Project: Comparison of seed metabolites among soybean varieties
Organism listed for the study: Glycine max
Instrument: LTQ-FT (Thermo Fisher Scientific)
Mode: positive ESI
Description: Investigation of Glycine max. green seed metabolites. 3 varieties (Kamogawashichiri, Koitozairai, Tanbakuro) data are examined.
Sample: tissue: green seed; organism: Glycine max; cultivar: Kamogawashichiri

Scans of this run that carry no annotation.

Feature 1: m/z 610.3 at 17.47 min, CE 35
strong (>30%): 397.2 448.2
medium (5-30%): 398.3 449.3 577.3 195.2 365.2 436.2 578.3 368.3 236.2 366.2
weak (<5%): 450.4 395.3

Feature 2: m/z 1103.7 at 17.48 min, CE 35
strong (>30%): 665.4 666.4
medium (5-30%): 1043.4 1083.6 1044.5 647.3 486.3 607.3 485.4 1084.6 892.7 667.4 648.3 632.3

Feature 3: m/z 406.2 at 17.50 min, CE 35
strong (>30%): 209.1
medium (5-30%): 131.2
weak (<5%): 191.2

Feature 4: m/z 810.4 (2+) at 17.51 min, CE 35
strong (>30%): 736.6 679.9 680.5
medium (5-30%): 1164.6 737.6 722.7 1165.5 666.1 1065.6 787.9 1221.6 728.2 994.4 793.1

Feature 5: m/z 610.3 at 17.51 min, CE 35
strong (>30%): 448.3 397.3
medium (5-30%): 398.3 449.3 577.4 195.2 436.2 365.3 396.6 368.2 236.2 578.3 366.3
weak (<5%): 395.4

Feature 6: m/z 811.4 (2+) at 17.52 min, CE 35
strong (>30%): 736.6 679.9 680.6
medium (5-30%): 737.6 788.1 722.7 1164.6 1165.6 666.5 665.8 1221.7 1065.5 727.7 793.7

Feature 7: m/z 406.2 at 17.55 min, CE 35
strong (>30%): 209.2
medium (5-30%): 131.2
weak (<5%): 191.1

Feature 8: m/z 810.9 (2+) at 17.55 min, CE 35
strong (>30%): 680.1 737.1 736.4 1164.5
medium (5-30%): 788.0 666.2 1165.5 722.9 722.3 1221.6 681.0 793.1 727.7 1065.6

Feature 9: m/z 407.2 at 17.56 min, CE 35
strong (>30%): 209.2
medium (5-30%): 210.1
weak (<5%): 131.2 191.2

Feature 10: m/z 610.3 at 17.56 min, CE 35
strong (>30%): 448.3 397.3
medium (5-30%): 577.3 398.3 449.3 195.1 365.3 436.2 368.3 396.6 236.3 578.3 399.3
weak (<5%): 434.4

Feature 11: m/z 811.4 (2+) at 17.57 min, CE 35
strong (>30%): 736.7 680.1
medium (5-30%): 737.6 1164.6 666.1 681.0 722.6 788.6 787.8 793.2 1165.6 1221.6 1065.5 994.5

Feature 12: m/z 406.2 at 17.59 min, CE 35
strong (>30%): 209.1
medium (5-30%): 131.1
weak (<5%): 191.2

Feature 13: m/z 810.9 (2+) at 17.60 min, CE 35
strong (>30%): 736.7 680.0
medium (5-30%): 1164.6 737.6 666.1 788.1 722.7 681.0 1065.6 793.2 1165.6 1221.6 1222.7
weak (<5%): 1066.5

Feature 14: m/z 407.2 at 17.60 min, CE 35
strong (>30%): 209.1
medium (5-30%): 210.1 131.1
weak (<5%): 191.2

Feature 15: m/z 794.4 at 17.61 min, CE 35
strong (>30%): 406.1 599.4
medium (5-30%): 429.4 775.1 774.0 582.3 596.8 521.7
weak (<5%): 375.4 343.1 776.2 415.2 570.5

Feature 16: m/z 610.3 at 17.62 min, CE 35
strong (>30%): 397.2 448.2
medium (5-30%): 577.3 398.3 449.2 436.2 195.2 368.2 365.3 236.3 578.3
weak (<5%): 395.5 366.3 592.4

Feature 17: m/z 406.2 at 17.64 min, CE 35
strong (>30%): 209.1
medium (5-30%): 131.2
weak (<5%): 227.2 191.1

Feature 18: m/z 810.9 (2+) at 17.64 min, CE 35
strong (>30%): 736.6 680.2
medium (5-30%): 1164.5 788.2 737.4 1165.6 681.1 666.2 722.6 1221.5 1065.5 793.3 727.8 1222.5

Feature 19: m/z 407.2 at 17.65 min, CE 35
strong (>30%): 209.1
medium (5-30%): 227.2 210.2 131.2
weak (<5%): 191.1

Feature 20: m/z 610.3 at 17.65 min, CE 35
strong (>30%): 397.3 448.3
medium (5-30%): 398.3 449.2 577.4 195.1 365.2 368.3 436.3 236.3 578.3
weak (<5%): 395.4 366.3 592.3

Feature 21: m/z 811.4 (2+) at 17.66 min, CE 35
strong (>30%): 737.2 680.1 736.3 1164.6 788.2
medium (5-30%): 1165.6 681.0 793.3 666.6 665.8 723.2 1221.6 1065.5 1222.8

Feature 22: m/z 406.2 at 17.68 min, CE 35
strong (>30%): 209.1 227.2
medium (5-30%): 191.1 131.2 389.1
weak (<5%): 388.3 371.0

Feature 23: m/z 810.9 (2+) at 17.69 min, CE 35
strong (>30%): 680.1 737.1 736.4 1164.5
medium (5-30%): 788.2 666.1 681.2 1165.5 723.6 1065.6 722.3 723.0 727.7 738.0

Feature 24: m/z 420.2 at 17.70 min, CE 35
strong (>30%): 273.2
medium (5-30%): 274.2
weak (<5%): 402.2

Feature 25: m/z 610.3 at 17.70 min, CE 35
strong (>30%): 397.3 448.3
medium (5-30%): 449.3 398.3 577.4 195.2 436.1 365.2 368.3 578.4 236.2
weak (<5%): 366.2 174.1 450.4

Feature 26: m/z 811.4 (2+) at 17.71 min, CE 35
strong (>30%): 736.4 737.1 680.1 1164.6
medium (5-30%): 666.2 788.1 681.2 723.1 722.3 1165.5 1221.6 1065.5 793.2 789.2

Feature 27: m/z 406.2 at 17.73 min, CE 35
strong (>30%): 227.1
medium (5-30%): 209.2 388.8
weak (<5%): 191.2

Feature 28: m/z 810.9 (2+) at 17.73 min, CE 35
strong (>30%): 736.4 680.0 737.1 666.1 788.2 722.6
medium (5-30%): 1164.5 681.0 1165.5 1221.6 1065.6 738.0 728.1 1222.6

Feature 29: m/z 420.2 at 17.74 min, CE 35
strong (>30%): 273.2
medium (5-30%): 274.2
weak (<5%): 402.2

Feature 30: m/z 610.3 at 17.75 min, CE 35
strong (>30%): 448.3 397.3 577.3
medium (5-30%): 398.3 449.3 195.1 436.2 368.3 365.3 396.5 578.3 236.1 366.4 592.4

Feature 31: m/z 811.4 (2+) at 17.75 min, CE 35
strong (>30%): 736.6 680.2
medium (5-30%): 737.6 1164.6 722.7 788.1 681.1 665.9 1065.5 1165.6 1221.6 666.7 793.2 788.9

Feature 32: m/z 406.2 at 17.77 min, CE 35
strong (>30%): 227.1
medium (5-30%): 209.2 388.8
weak (<5%): 191.1

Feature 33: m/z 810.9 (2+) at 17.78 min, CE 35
strong (>30%): 736.6 680.1
medium (5-30%): 737.5 1164.6 666.1 681.0 1165.6 722.6 1065.5 788.7 793.2 787.9 1221.6 727.8

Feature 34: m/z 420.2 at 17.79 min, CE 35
strong (>30%): 273.1
medium (5-30%): 274.1
weak (<5%): 402.2

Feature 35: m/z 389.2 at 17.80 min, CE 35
strong (>30%): 371.2
medium (5-30%): 372.4 227.1 370.3
weak (<5%): 191.0 344.0 368.9 381.7

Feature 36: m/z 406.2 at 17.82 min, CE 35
strong (>30%): 227.1
medium (5-30%): 388.9 209.1
weak (<5%): 191.2

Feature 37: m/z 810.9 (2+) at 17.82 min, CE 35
strong (>30%): 736.6 680.2
medium (5-30%): 1164.6 737.6 788.2 1221.6 722.4 1165.6 1065.6 793.6 666.6 665.8 723.1 727.7

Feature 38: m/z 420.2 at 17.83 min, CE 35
strong (>30%): 273.2
medium (5-30%): 274.2 402.2
weak (<5%): 291.2

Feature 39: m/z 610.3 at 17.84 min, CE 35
strong (>30%): 448.3 397.3
medium (5-30%): 449.3 398.3 577.3 195.1 365.2 436.2 368.4 236.3 578.4 366.3
weak (<5%): 399.4 434.3

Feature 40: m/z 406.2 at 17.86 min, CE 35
strong (>30%): 227.1
medium (5-30%): 388.9 209.2
weak (<5%): 388.1 191.2

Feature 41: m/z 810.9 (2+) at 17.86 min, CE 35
strong (>30%): 736.5 680.0 737.1 1164.6 788.3
medium (5-30%): 666.1 722.8 1165.6 681.1 793.5 1065.6 1221.6 1066.5 667.1

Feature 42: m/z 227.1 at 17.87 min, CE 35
strong (>30%): 209.2 191.1
medium (5-30%): 85.0 210.2
weak (<5%): 167.2 192.1 163.1

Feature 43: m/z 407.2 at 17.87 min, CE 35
strong (>30%): 227.1
medium (5-30%): 388.8 228.2
weak (<5%): 209.2 387.8

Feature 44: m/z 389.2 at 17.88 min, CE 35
strong (>30%): 227.1 371.2
medium (5-30%): 372.3 209.1 353.2 191.2
weak (<5%): 373.1 317.3 335.2 163.1 167.2

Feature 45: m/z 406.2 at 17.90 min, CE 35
strong (>30%): 227.1
medium (5-30%): 388.9
weak (<5%): 209.2 191.2 388.0

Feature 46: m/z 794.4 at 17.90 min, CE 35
strong (>30%): 406.0 227.1
medium (5-30%): 388.5 759.1
weak (<5%): 776.9 371.7 724.6 389.2

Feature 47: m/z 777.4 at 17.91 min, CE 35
strong (>30%): 227.3 517.9 582.4 705.2 388.7 518.5 533.0 371.3 597.1
medium (5-30%): 248.1 645.6 579.1 614.5 686.7

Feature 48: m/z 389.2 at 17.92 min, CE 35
strong (>30%): 227.2
medium (5-30%): 371.3 209.1 372.3 191.2 353.3
weak (<5%): 167.3

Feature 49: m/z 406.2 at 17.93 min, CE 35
strong (>30%): 227.1
medium (5-30%): 388.8 209.2
weak (<5%): 191.2

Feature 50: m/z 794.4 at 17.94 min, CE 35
strong (>30%): 406.1 227.2
medium (5-30%): 388.6
weak (<5%): 758.2 608.5 311.2 353.2

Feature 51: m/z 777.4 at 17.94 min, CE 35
strong (>30%): 227.2 388.7 596.9 550.9 518.1 387.1
medium (5-30%): 371.1 645.6 759.0 231.0 607.5 532.8 625.6 389.4

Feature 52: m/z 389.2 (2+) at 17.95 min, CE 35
strong (>30%): 227.1
medium (5-30%): 371.2 209.1
weak (<5%): 191.3 163.0 353.3 167.1

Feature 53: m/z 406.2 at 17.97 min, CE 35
strong (>30%): 227.1
medium (5-30%): 388.6
weak (<5%): 209.1 191.2

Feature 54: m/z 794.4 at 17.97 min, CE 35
strong (>30%): 406.1
medium (5-30%): 227.2
weak (<5%): 389.0 599.2 383.5 388.2 523.0 709.5

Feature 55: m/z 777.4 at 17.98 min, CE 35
strong (>30%): 227.2 597.0 371.2 582.0
medium (5-30%): 518.6 389.0 550.7 387.9 646.6 647.6 602.7 583.2 584.3 730.1

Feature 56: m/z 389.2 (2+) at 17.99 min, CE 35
strong (>30%): 227.1
medium (5-30%): 209.2 371.1
weak (<5%): 191.3 163.1 353.3 372.1

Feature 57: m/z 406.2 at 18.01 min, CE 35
strong (>30%): 227.1
medium (5-30%): 388.8 209.2
weak (<5%): 191.2 388.0

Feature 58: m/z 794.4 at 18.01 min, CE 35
strong (>30%): 406.1 227.1
medium (5-30%): 388.7 658.4 600.0
weak (<5%): 693.5 543.5 777.2 393.3 715.2 443.1 550.7

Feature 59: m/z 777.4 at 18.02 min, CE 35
strong (>30%): 517.8 227.1 596.8 388.9
medium (5-30%): 582.4 595.6 367.4 579.4 733.6 655.7 647.4 543.5 343.3 550.9

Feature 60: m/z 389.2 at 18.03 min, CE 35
strong (>30%): 227.0
medium (5-30%): 371.3 163.1 209.3 370.1
weak (<5%): 191.2 353.2 173.3 131.1 207.2

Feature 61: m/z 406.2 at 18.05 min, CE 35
strong (>30%): 227.1
medium (5-30%): 209.2 388.7
weak (<5%): 191.2

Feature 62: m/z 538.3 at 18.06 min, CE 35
strong (>30%): 209.2 227.1
medium (5-30%): 388.9 358.9
weak (<5%): 167.3 173.3 191.1 520.4

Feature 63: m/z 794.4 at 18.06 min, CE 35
strong (>30%): 756.8 474.5 532.8 406.3 640.3 693.8 273.2 494.0 362.0 476.2 656.4 748.2 515.3
medium (5-30%): 517.6

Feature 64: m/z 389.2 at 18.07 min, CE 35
strong (>30%): 227.2 163.1 371.3
medium (5-30%): 131.0 209.0 370.6 191.2 306.9 325.5 226.1 365.0 317.1 347.1 322.4

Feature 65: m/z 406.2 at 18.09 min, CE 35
strong (>30%): 227.1
medium (5-30%): 209.3 388.8
weak (<5%): 388.0 191.2

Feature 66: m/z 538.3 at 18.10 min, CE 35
strong (>30%): 209.2 227.2
medium (5-30%): 191.3 167.2 388.9 521.0
weak (<5%): 276.3 294.9 341.1 370.9 375.3 385.7 173.4 505.7

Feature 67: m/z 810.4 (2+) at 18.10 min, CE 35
strong (>30%): 736.6 680.1
medium (5-30%): 666.2 1164.6 788.3 737.6 722.6 1165.6 681.1 1065.5 1221.6 727.7 1222.6 793.2

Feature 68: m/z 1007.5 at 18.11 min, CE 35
strong (>30%): 607.3 902.3
medium (5-30%): 884.4 608.3 755.4 708.4 502.3 885.5 903.5 811.1 771.3 737.3 989.4 355.3

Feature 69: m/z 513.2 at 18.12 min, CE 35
strong (>30%): 495.1 265.2
medium (5-30%): 477.0 247.2 451.0
weak (<5%): 496.1 231.2 266.1 173.3 201.1 217.1 443.4 249.2 303.3

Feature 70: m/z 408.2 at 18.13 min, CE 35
strong (>30%): 229.1 391.0 211.2
medium (5-30%): 228.3 390.4 227.3 389.5
weak (<5%): 193.2

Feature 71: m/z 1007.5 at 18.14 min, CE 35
strong (>30%): 607.3 902.4
medium (5-30%): 608.4 755.1 884.4 811.1 903.4 810.4 708.4 989.4 885.4 502.2 355.2 771.3

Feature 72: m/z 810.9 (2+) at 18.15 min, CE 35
strong (>30%): 680.1 736.4 737.1 1164.6
medium (5-30%): 722.6 666.1 788.2 1165.6 681.0 1221.6 1222.6 793.6 1065.5 789.3

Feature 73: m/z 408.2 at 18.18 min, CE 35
strong (>30%): 229.0 390.7 211.1
medium (5-30%): 228.4
weak (<5%): 193.1 389.8 227.0

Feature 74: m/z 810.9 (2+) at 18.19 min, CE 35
strong (>30%): 736.6 680.1
medium (5-30%): 1164.6 681.1 737.4 788.1 1165.6 793.4 665.8 722.4 723.3 1221.7 1065.6 666.6

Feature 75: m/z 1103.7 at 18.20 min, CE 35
strong (>30%): 665.3 666.4 1043.5
medium (5-30%): 1083.7 1044.5 892.5 647.3 667.4 486.3 1084.7 607.3 891.6 648.4 485.3

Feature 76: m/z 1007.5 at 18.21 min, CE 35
strong (>30%): 811.6 810.8 902.4
medium (5-30%): 607.4 755.5 813.1 884.3 608.3 802.5 903.5 737.5 885.5 766.3 415.2

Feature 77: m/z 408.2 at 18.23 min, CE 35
strong (>30%): 229.1
medium (5-30%): 211.2 390.8 390.1
weak (<5%): 193.3

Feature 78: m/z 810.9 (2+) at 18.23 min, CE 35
strong (>30%): 736.6 680.1
medium (5-30%): 666.1 737.6 1164.5 788.1 681.0 1165.5 793.2 1065.5 1221.6 723.0 722.4 1166.6

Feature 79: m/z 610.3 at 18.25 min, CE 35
strong (>30%): 397.2 448.2
medium (5-30%): 398.4 449.3 577.3 195.1 365.3 368.2 436.2 236.1 578.4
weak (<5%): 395.3 450.4 434.2

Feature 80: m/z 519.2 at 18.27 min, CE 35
strong (>30%): 386.9 207.1
medium (5-30%): 225.0 503.2 500.6 369.1 500.0 189.2 485.4 368.5 509.1 501.5 372.2 356.4

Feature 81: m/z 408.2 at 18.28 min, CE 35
strong (>30%): 229.1
medium (5-30%): 211.2 390.9
weak (<5%): 389.2 193.2

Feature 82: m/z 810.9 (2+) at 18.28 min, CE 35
strong (>30%): 736.6 680.1
medium (5-30%): 1164.6 788.1 737.5 666.1 722.6 681.0 1165.6 1221.6 792.9 1222.7 1065.5 727.6

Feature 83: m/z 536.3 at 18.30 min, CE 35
strong (>30%): 355.2 387.2 386.5 518.4
medium (5-30%): 231.2 356.2 392.6 519.1 410.7 207.1 339.3 225.2 337.5 516.4

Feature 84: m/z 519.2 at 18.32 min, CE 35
strong (>30%): 387.0 207.2 500.2
medium (5-30%): 225.0 501.4 483.2 368.6 369.2 386.3 509.0 161.2 356.3 189.2
weak (<5%): 372.4

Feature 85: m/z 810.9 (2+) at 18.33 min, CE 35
strong (>30%): 736.6 679.8 680.6
medium (5-30%): 722.6 1164.6 666.2 737.6 788.2 1165.6 1221.6 1065.5 793.4 1166.5 1222.7

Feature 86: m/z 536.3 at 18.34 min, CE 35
strong (>30%): 386.9 355.2 518.3 519.0
medium (5-30%): 410.8 356.1 519.7 334.1 516.3 436.8 338.4 489.0 415.3 375.3

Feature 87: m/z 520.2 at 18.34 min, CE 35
strong (>30%): 387.0 500.2 207.1
medium (5-30%): 501.2 224.9 502.4 483.1 369.0 388.2 372.2 386.3 419.5 509.7 149.2

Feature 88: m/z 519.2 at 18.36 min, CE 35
strong (>30%): 500.3 386.9 501.2 207.1
medium (5-30%): 225.0 369.0 502.1 372.2 189.1 476.7 391.9 161.2 509.0 327.9

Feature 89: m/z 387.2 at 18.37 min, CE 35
strong (>30%): 369.2 207.1 225.1 351.2
medium (5-30%): 368.6 333.1 370.2 123.2 189.2 352.3
weak (<5%): 149.2 161.1 167.1 226.2

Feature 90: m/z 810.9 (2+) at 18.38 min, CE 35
strong (>30%): 736.6 680.1
medium (5-30%): 666.2 1164.6 737.5 681.1 722.7 1165.6 1221.7 788.6 793.2 787.8 1065.5 1222.7

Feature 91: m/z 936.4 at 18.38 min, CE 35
strong (>30%): 607.4 831.3
medium (5-30%): 813.4 918.3 832.3 502.2 684.3 708.4 608.4 355.3 814.5 709.5 590.4 666.4
